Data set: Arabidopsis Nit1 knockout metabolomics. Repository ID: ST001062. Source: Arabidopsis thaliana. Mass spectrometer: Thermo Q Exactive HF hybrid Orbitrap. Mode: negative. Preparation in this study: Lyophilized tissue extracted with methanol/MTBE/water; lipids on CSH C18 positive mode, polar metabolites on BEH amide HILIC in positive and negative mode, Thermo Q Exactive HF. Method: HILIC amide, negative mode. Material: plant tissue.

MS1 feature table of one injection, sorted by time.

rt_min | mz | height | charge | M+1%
1.31 | 157.050 | 1.5e6 | 1 | 7
1.31 | 154.998 | 7.9e5 | - | -
1.31 | 282.066 | 6.7e5 | - | -
1.31 | 179.038 | 6.3e5 | - | -
1.31 | 236.096 | 5.5e5 | - | -
1.31 | 187.860 | 3.5e5 | - | -
1.31 | 180.015 | 3.5e5 | - | -
1.31 | 113.060 | 3.4e5 | - | -
1.32 | 197.807 | 1.7e6 | 1 | 2
1.32 | 277.075 | 1.5e6 | 1 | 11
1.32 | 195.810 | 1.4e6 | - | -
1.32 | 209.990 | 1.0e6 | - | -
1.32 | 252.900 | 7.5e5 | - | -
1.32 | 224.953 | 4.2e5 | - | -
1.32 | 257.819 | 3.5e5 | - | -
1.32 | 80.946 | 3.0e5 | - | -
1.33 | 128.982 | 1.5e6 | 1 | 4
1.33 | 201.113 | 9.1e5 | 1 | 13
1.33 | 152.034 | 4.9e5 | - | -
1.33 | 181.014 | 2.5e5 | - | -
1.33 | 228.160 | 2.4e6 | 1 | 12
1.33 | 126.952 | 2.4e6 | - | -
1.33 | 225.113 | 2.1e6 | 1 | 13
1.33 | 126.904 | 7.3e5 | - | -
1.33 | 519.115 | 5.0e5 | 1 | 25
1.33 | 131.070 | 2.6e5 | - | -
1.34 | 495.076 | 4.0e6 | 1 | 20
1.34 | 444.079 | 3.9e6 | 1 | 19
1.34 | 281.067 | 7.8e5 | - | -
1.34 | 132.867 | 6.7e5 | - | -
1.34 | 321.062 | 5.9e5 | 1 | 20
1.34 | 193.014 | 5.2e5 | - | -
1.34 | 508.996 | 4.8e5 | 1 | 22
1.34 | 363.072 | 4.2e5 | - | -
1.35 | 334.093 | 3.7e6 | 1 | 18
1.35 | 397.089 | 2.9e6 | 1 | 18
1.35 | 448.086 | 2.7e6 | - | -
1.35 | 236.971 | 7.0e5 | - | -
1.35 | 113.995 | 5.4e5 | - | -
1.35 | 199.097 | 3.9e5 | - | -
1.35 | 198.055 | 3.6e5 | - | -
1.35 | 289.021 | 3.5e5 | - | -
1.35 | 234.077 | 2.7e5 | - | -
1.35 | 216.066 | 2.5e5 | - | -
1.36 | 138.055 | 2.7e6 | - | -
1.36 | 319.086 | 8.6e5 | - | -
1.36 | 182.045 | 6.5e5 | - | -
1.36 | 418.055 | 4.9e5 | - | -
1.36 | 125.035 | 2.9e5 | - | -
1.36 | 465.044 | 2.8e5 | - | -
1.36 | 84.950 | 4.1e6 | - | -
1.36 | 177.040 | 3.4e6 | - | -
1.36 | 173.081 | 1.1e6 | - | -
1.36 | 115.075 | 8.8e5 | - | -
1.36 | 159.065 | 7.8e5 | - | -
1.36 | 190.054 | 6.6e5 | - | -
1.36 | 95.951 | 6.3e5 | - | -
1.36 | 449.146 | 5.2e5 | - | -
1.36 | 181.991 | 5.1e5 | - | -
1.36 | 267.091 | 4.9e5 | - | -
1.36 | 139.006 | 4.7e5 | - | -
1.36 | 125.023 | 4.7e5 | - | -
1.36 | 96.959 | 3.9e5 | - | -
1.36 | 166.050 | 3.9e5 | - | -
1.36 | 241.108 | 3.7e5 | - | -
1.37 | 117.018 | 3.4e6 | - | -
1.37 | 207.012 | 2.6e6 | - | -
1.37 | 314.013 | 2.2e6 | 1 | 8
1.37 | 99.008 | 2.2e6 | - | -
1.37 | 433.057 | 2.0e6 | - | -
1.37 | 72.992 | 1.8e6 | - | -
1.37 | 129.018 | 1.2e6 | - | -
1.37 | 145.013 | 9.5e5 | - | -
1.37 | 240.019 | 7.6e5 | - | -
1.37 | 153.066 | 6.9e5 | - | -
1.37 | 419.042 | 6.5e5 | - | -
1.37 | 217.062 | 5.7e5 | - | -
1.37 | 253.047 | 5.2e5 | - | -
1.37 | 154.998 | 4.7e5 | - | -
1.37 | 193.025 | 4.1e5 | - | -
1.37 | 71.013 | 4.0e5 | - | -
1.37 | 261.980 | 3.1e5 | - | -
1.37 | 156.029 | 2.9e5 | - | -
1.37 | 84.008 | 2.7e5 | - | -
1.37 | 251.060 | 2.6e5 | - | -
1.38 | 350.088 | 3.6e6 | - | -
1.38 | 389.125 | 3.2e6 | - | -
1.38 | 244.061 | 2.8e6 | 1 | 16
1.38 | 367.078 | 2.5e6 | - | -
1.38 | 115.003 | 2.3e6 | 1 | 4
1.38 | 263.090 | 2.2e6 | 1 | 10
1.38 | 429.104 | 2.2e6 | - | -
1.38 | 340.059 | 2.1e6 | - | -
1.38 | 419.135 | 2.0e6 | 1 | 21
1.38 | 288.999 | 1.8e6 | - | -
1.38 | 304.083 | 1.7e6 | 1 | 16
1.38 | 383.099 | 1.3e6 | - | -
1.38 | 210.008 | 1.0e6 | - | -
1.38 | 142.998 | 7.2e5 | - | -
1.38 | 111.008 | 7.1e5 | - | -
1.38 | 388.044 | 6.4e5 | - | -
1.38 | 116.049 | 6.2e5 | - | -
1.38 | 342.056 | 5.9e5 | - | -
1.38 | 333.146 | 5.5e5 | - | -
1.38 | 112.987 | 4.8e5 | - | -
1.38 | 373.021 | 4.7e5 | - | -
1.38 | 297.138 | 3.7e5 | - | -
1.38 | 257.130 | 3.7e5 | - | -
1.38 | 309.965 | 3.6e5 | - | -
1.38 | 157.013 | 3.3e5 | - | -
1.38 | 246.026 | 3.1e5 | - | -
1.38 | 301.120 | 2.8e5 | - | -
1.38 | 290.995 | 2.7e5 | - | -
1.38 | 313.120 | 2.6e5 | - | -
1.38 | 446.094 | 1.8e6 | - | -
1.38 | 419.076 | 1.6e6 | - | -
1.38 | 207.051 | 1.1e6 | 1 | 7
1.38 | 95.024 | 9.2e5 | - | -
1.38 | 172.097 | 7.4e5 | - | -
1.38 | 621.438 | 7.0e5 | - | -
1.38 | 281.140 | 5.2e5 | - | -
1.38 | 143.034 | 3.9e5 | - | -
1.38 | 319.133 | 2.8e5 | - | -
1.39 | 128.982 | 1.8e6 | 1 | 5
1.39 | 274.984 | 1.4e6 | - | -
1.39 | 245.030 | 8.1e5 | 1 | 10
1.39 | 197.807 | 7.6e5 | - | -
1.39 | 160.841 | 7.4e5 | - | -
1.39 | 213.983 | 7.1e5 | - | -
1.39 | 116.927 | 4.8e5 | - | -
1.39 | 179.046 | 3.9e5 | - | -
1.39 | 214.880 | 3.4e5 | - | -
1.39 | 251.041 | 3.0e5 | - | -
1.40 | 205.035 | 2.8e6 | 1 | 8
1.40 | 187.860 | 7.4e5 | - | -
1.40 | 189.857 | 4.8e5 | - | -
1.40 | 445.114 | 3.9e5 | 1 | 27
1.40 | 308.026 | 3.9e5 | - | -
1.40 | 146.965 | 2.5e5 | - | -
1.41 | 308.063 | 2.4e6 | 1 | 11
1.41 | 281.044 | 1.7e6 | 1 | 12
1.41 | 132.867 | 7.3e5 | - | -
1.41 | 654.169 | 6.2e5 | 1 | 29
1.41 | 185.045 | 3.7e5 | - | -
1.41 | 123.044 | 2.9e5 | - | -
1.42 | 161.045 | 3.9e5 | 1 | 7
1.42 | 405.079 | 2.9e5 | - | -
1.43 | 254.982 | 4.1e6 | 1 | 6
1.43 | 418.100 | 1.1e6 | 1 | 17
1.43 | 132.867 | 7.4e5 | - | -
1.43 | 295.082 | 7.3e5 | 1 | 16
1.43 | 743.488 | 6.9e5 | 1 | 44
1.43 | 65.686 | 3.7e5 | - | -
1.43 | 745.503 | 3.1e5 | 1 | 41
1.43 | 281.007 | 2.6e5 | - | -
1.44 | 61.987 | 3.1e6 | - | -
1.44 | 391.081 | 8.9e5 | 1 | 18
1.44 | 401.109 | 6.0e5 | 1 | 20
1.44 | 415.049 | 5.5e5 | 1 | 15
1.44 | 111.008 | 5.4e5 | 1 | 5
1.44 | 73.028 | 3.9e5 | - | -
1.44 | 226.996 | 3.4e5 | - | -
1.44 | 355.104 | 3.3e5 | 1 | 18
1.45 | 165.022 | 1.5e6 | 1 | 5
1.45 | 98.024 | 1.1e6 | 1 | 4
1.45 | 116.927 | 7.7e5 | - | -
1.45 | 352.053 | 7.1e5 | 1 | 14
1.45 | 388.030 | 4.4e5 | 1 | 11
1.45 | 203.019 | 2.7e5 | - | -
1.45 | 293.044 | 2.7e5 | - | -
1.46 | 231.015 | 4.4e5 | 1 | 10
1.47 | 142.998 | 2.3e6 | 1 | 6
1.47 | 173.008 | 1.9e6 | 1 | 7
1.47 | 99.008 | 5.4e5 | 1 | 4
1.47 | 112.987 | 4.0e5 | - | -
1.47 | 251.992 | 3.9e5 | 1 | 8
1.47 | 340.119 | 3.7e5 | 1 | 9
1.47 | 99.925 | 2.5e5 | - | -
1.47 | 279.011 | 2.5e5 | 1 | 8
1.48 | 100.932 | 3.2e6 | - | -
1.48 | 144.922 | 9.0e5 | - | -
1.48 | 277.123 | 7.3e5 | 1 | 12
1.48 | 216.015 | 3.3e5 | 1 | 11
1.48 | 113.023 | 3.1e5 | - | -
1.48 | 236.005 | 2.7e5 | - | -
1.49 | 239.031 | 1.6e6 | 1 | 9
1.49 | 115.920 | 7.7e5 | - | -
1.49 | 313.100 | 4.4e5 | 1 | 12
1.50 | 329.052 | 4.8e5 | 1 | 20
1.50 | 302.027 | 4.3e5 | 1 | 10
1.50 | 255.822 | 4.2e5 | - | -
1.50 | 101.933 | 3.7e5 | 1 | 6
1.50 | 134.894 | 3.0e5 | - | -
1.51 | 111.044 | 4.0e6 | 1 | 7
1.51 | 91.002 | 1.8e6 | - | -
1.52 | 82.953 | 2.2e6 | - | -
1.52 | 173.081 | 1.1e6 | 1 | 9
1.52 | 157.050 | 8.2e5 | - | -
1.52 | 116.927 | 7.2e5 | - | -
1.52 | 126.952 | 6.2e5 | - | -
1.52 | 138.055 | 4.3e5 | - | -
1.52 | 257.819 | 4.2e5 | - | -
1.52 | 165.018 | 4.1e5 | 1 | 10
1.52 | 133.013 | 2.5e5 | - | -
1.53 | 741.473 | 8.7e5 | 1 | 49
1.54 | 208.985 | 4.1e5 | - | -
1.54 | 214.013 | 2.7e5 | - | -
1.55 | 61.987 | 3.0e6 | - | -
1.55 | 128.034 | 2.2e6 | - | -
1.55 | 137.023 | 2.0e6 | 1 | 7
1.55 | 99.044 | 5.7e5 | 1 | 6
1.56 | 144.044 | 1.0e6 | - | -
1.56 | 143.034 | 3.7e5 | 1 | 8
1.57 | 145.050 | 7.3e5 | - | -
1.58 | 173.020 | 5.6e5 | 1 | 6
1.58 | 151.039 | 5.4e5 | 1 | 9
1.58 | 210.008 | 4.1e5 | 1 | 6
1.58 | 139.050 | 3.7e5 | - | -
1.58 | 221.045 | 3.5e5 | 1 | 13
1.59 | 161.045 | 5.5e5 | 1 | 7
1.60 | 84.950 | 1.3e6 | - | -
1.60 | 100.003 | 2.9e5 | - | -
1.61 | 164.020 | 1.0e6 | - | -
1.62 | 72.992 | 6.3e5 | - | -
1.62 | 100.003 | 4.1e5 | - | -
1.63 | 83.024 | 8.4e5 | - | -
1.63 | 205.035 | 6.1e5 | 1 | 9
1.63 | 315.030 | 6.0e5 | 1 | 20
1.64 | 184.061 | 4.2e6 | 1 | 9
1.64 | 226.003 | 6.4e5 | 1 | 7
1.64 | 84.950 | 2.1e6 | - | -
1.64 | 129.018 | 1.6e6 | 1 | 6
1.64 | 283.982 | 5.6e5 | 1 | 8
1.64 | 133.013 | 3.5e5 | - | -
1.64 | 401.124 | 2.6e5 | 1 | 21
1.66 | 285.019 | 3.0e5 | 1 | 10
1.67 | 134.864 | 3.7e6 | - | -
1.67 | 115.003 | 3.5e6 | 1 | 4
1.67 | 71.013 | 6.6e5 | - | -
1.67 | 186.113 | 5.8e5 | 1 | 11
1.67 | 98.906 | 4.8e5 | - | -
1.67 | 178.017 | 4.0e5 | 1 | 8
1.68 | 169.833 | 6.8e5 | - | -
1.68 | 73.028 | 5.5e5 | - | -
1.68 | 180.923 | 4.6e5 | - | -
1.68 | 155.873 | 4.1e5 | - | -
1.68 | 232.764 | 4.0e5 | - | -
1.68 | 171.831 | 3.4e5 | - | -
1.68 | 182.921 | 2.9e5 | - | -
1.68 | 234.761 | 2.8e5 | - | -
1.69 | 159.065 | 1.8e6 | 1 | 7
1.69 | 136.862 | 1.5e6 | - | -
1.69 | 196.025 | 1.2e6 | 1 | 9
1.69 | 167.836 | 5.8e5 | - | -
1.69 | 155.034 | 4.6e5 | 1 | 8
1.69 | 108.934 | 2.7e5 | - | -
1.69 | 138.859 | 2.5e5 | - | -
1.70 | 175.024 | 1.8e6 | 1 | 7
1.72 | 93.045 | 8.1e5 | 1 | 5
1.72 | 267.028 | 8.0e5 | 1 | 13
1.72 | 294.047 | 2.9e5 | - | -
1.72 | 211.988 | 4.2e5 | - | -
1.72 | 165.030 | 3.0e5 | - | -
1.73 | 207.051 | 7.1e5 | - | -
1.73 | 288.055 | 6.6e5 | 1 | 13
1.73 | 116.927 | 5.8e5 | - | -
1.73 | 199.805 | 5.0e5 | - | -
1.74 | 197.807 | 1.0e6 | - | -
1.74 | 195.810 | 8.2e5 | - | -
1.74 | 297.138 | 5.9e5 | 1 | 13
1.74 | 171.011 | 3.9e5 | 1 | 9
1.75 | 179.055 | 2.8e5 | 1 | 9
1.76 | 61.987 | 3.7e6 | - | -
1.76 | 103.039 | 1.5e6 | - | -
1.76 | 144.922 | 6.1e5 | - | -
1.76 | 115.920 | 5.7e5 | - | -
1.77 | 320.078 | 7.2e5 | 1 | 19
1.77 | 260.057 | 3.5e5 | 1 | 13
1.77 | 173.045 | 2.8e5 | 1 | 8
1.77 | 383.074 | 2.6e5 | 1 | 18
1.80 | 389.125 | 4.2e5 | 1 | 21
1.81 | 171.066 | 4.5e5 | 1 | 11
1.82 | 161.045 | 7.4e5 | 1 | 9
1.84 | 237.062 | 8.8e5 | 1 | 8
1.84 | 227.033 | 7.0e5 | 1 | 9
1.84 | 255.822 | 5.0e5 | - | -
1.84 | 257.819 | 4.7e5 | - | -
1.84 | 208.985 | 4.4e5 | 1 | 7
1.84 | 142.998 | 4.3e5 | - | -
1.84 | 241.072 | 3.9e5 | 1 | 13
1.84 | 111.008 | 3.1e5 | - | -
1.84 | 128.958 | 2.6e5 | - | -
1.84 | 127.003 | 2.5e5 | 1 | 9
1.85 | 223.036 | 1.2e6 | 1 | 10
1.85 | 159.029 | 5.9e5 | 1 | 7
1.85 | 191.056 | 5.2e5 | - | -
1.86 | 110.957 | 4.8e5 | - | -
1.86 | 111.008 | 3.2e5 | - | -
1.87 | 116.927 | 4.4e5 | - | -
1.87 | 197.022 | 2.7e5 | - | -
1.90 | 165.018 | 7.1e5 | 1 | 8
1.90 | 551.178 | 4.0e5 | 1 | 29
1.90 | 61.987 | 3.5e6 | - | -
1.90 | 110.975 | 1.7e6 | - | -
1.92 | 61.987 | 3.8e6 | - | -
1.92 | 183.006 | 1.8e6 | 1 | 5
1.92 | 132.867 | 1.2e6 | - | -
1.93 | 129.018 | 3.2e6 | 1 | 5
1.93 | 193.035 | 2.0e6 | 1 | 7
1.93 | 147.029 | 1.9e6 | 1 | 5
1.94 | 187.860 | 9.2e5 | - | -
1.94 | 415.198 | 7.4e5 | 1 | 22
1.94 | 189.857 | 5.9e5 | - | -
1.95 | 168.886 | 2.6e5 | - | -
1.96 | 214.880 | 1.9e6 | 1 | 2
1.96 | 91.002 | 1.7e6 | - | -
1.97 | 309.119 | 8.8e5 | 1 | 12
1.98 | 326.109 | 1.1e6 | 1 | 18
1.98 | 63.991 | 8.6e5 | - | -
1.98 | 294.047 | 6.6e5 | - | -
1.98 | 236.005 | 6.6e5 | 1 | 6
1.98 | 432.188 | 6.5e5 | 1 | 22
1.98 | 221.874 | 4.3e5 | - | -
1.98 | 248.922 | 4.1e5 | - | -
1.98 | 324.057 | 2.9e5 | 1 | 10
1.98 | 223.872 | 2.7e5 | - | -
1.99 | 210.025 | 1.0e6 | 1 | 5
1.99 | 301.120 | 2.3e6 | 1 | 19
2.00 | 146.965 | 4.2e6 | - | -
2.00 | 134.894 | 3.4e5 | - | -
2.02 | 63.991 | 1.9e6 | - | -
2.05 | 145.050 | 1.4e6 | - | -
2.06 | 101.023 | 3.7e5 | - | -
2.06 | 462.144 | 2.5e5 | - | -
2.06 | 63.991 | 3.2e6 | - | -
2.06 | 852.259 | 1.7e6 | 1 | 48
2.09 | 151.006 | 9.3e5 | - | -
2.09 | 62.583 | 3.5e5 | - | -
2.09 | 360.094 | 5.0e5 | - | -
2.09 | 61.398 | 3.9e5 | - | -
2.09 | 191.019 | 3.3e5 | - | -
2.09 | 120.037 | 2.5e5 | - | -
2.10 | 248.894 | 2.8e6 | - | -
2.10 | 250.892 | 1.2e6 | - | -
2.10 | 120.034 | 4.3e5 | - | -
2.10 | 362.073 | 4.3e5 | - | -
2.10 | 415.198 | 4.2e5 | - | -
2.10 | 299.892 | 4.0e5 | - | -
2.10 | 464.178 | 3.4e5 | - | -
2.10 | 155.873 | 2.7e5 | - | -
2.11 | 62.397 | 4.2e5 | - | -
2.11 | 61.581 | 3.6e5 | - | -
2.12 | 242.899 | 4.4e5 | - | -
2.13 | 62.587 | 6.2e5 | - | -
2.13 | 345.021 | 3.9e5 | - | -
2.16 | 430.172 | 8.5e5 | - | -
2.16 | 446.167 | 6.7e5 | - | -
2.16 | 239.092 | 5.9e5 | - | -
2.16 | 398.110 | 6.2e5 | - | -
2.16 | 175.024 | 4.5e5 | - | -
2.20 | 431.192 | 4.3e6 | - | -
2.20 | 112.045 | 1.5e6 | - | -
2.20 | 147.029 | 1.4e6 | - | -
2.20 | 61.395 | 8.2e5 | - | -
2.20 | 112.048 | 7.4e5 | - | -
2.20 | 324.057 | 3.3e5 | - | -
2.21 | 346.078 | 3.2e6 | 1 | 13
2.21 | 62.585 | 1.0e6 | - | -
2.21 | 110.975 | 8.6e5 | - | -
2.21 | 299.893 | 6.1e5 | - | -
2.21 | 210.025 | 5.1e5 | - | -
2.21 | 383.074 | 5.0e5 | - | -
2.21 | 329.088 | 3.5e5 | - | -
2.21 | 112.296 | 3.1e5 | - | -
2.22 | 89.023 | 5.0e5 | - | -
2.22 | 159.886 | 2.8e6 | - | -
2.22 | 161.884 | 1.5e6 | - | -
2.22 | 163.881 | 4.3e5 | - | -
2.23 | 186.905 | 3.3e6 | - | -
2.23 | 188.903 | 1.4e6 | - | -
2.25 | 87.007 | 1.6e6 | - | -
2.25 | 587.247 | 1.5e6 | 1 | 35
2.25 | 359.078 | 1.1e6 | - | -
2.25 | 84.008 | 7.5e5 | - | -
2.25 | 286.897 | 5.5e5 | - | -
2.25 | 415.198 | 4.0e5 | - | -
2.25 | 741.472 | 3.9e5 | - | -
2.25 | 103.919 | 3.7e5 | - | -
2.27 | 236.005 | 4.7e5 | - | -
2.27 | 254.015 | 3.8e5 | - | -
2.28 | 420.152 | 4.1e6 | 1 | 19
2.28 | 174.040 | 3.2e6 | - | -
2.28 | 237.036 | 2.0e6 | - | -
2.28 | 191.019 | 5.3e5 | - | -
2.28 | 444.078 | 3.5e5 | - | -
2.29 | 410.167 | 5.1e5 | - | -
2.29 | 173.008 | 3.6e5 | - | -
2.30 | 446.167 | 6.4e5 | - | -
2.30 | 144.922 | 3.7e5 | - | -
2.31 | 61.580 | 8.3e5 | - | -
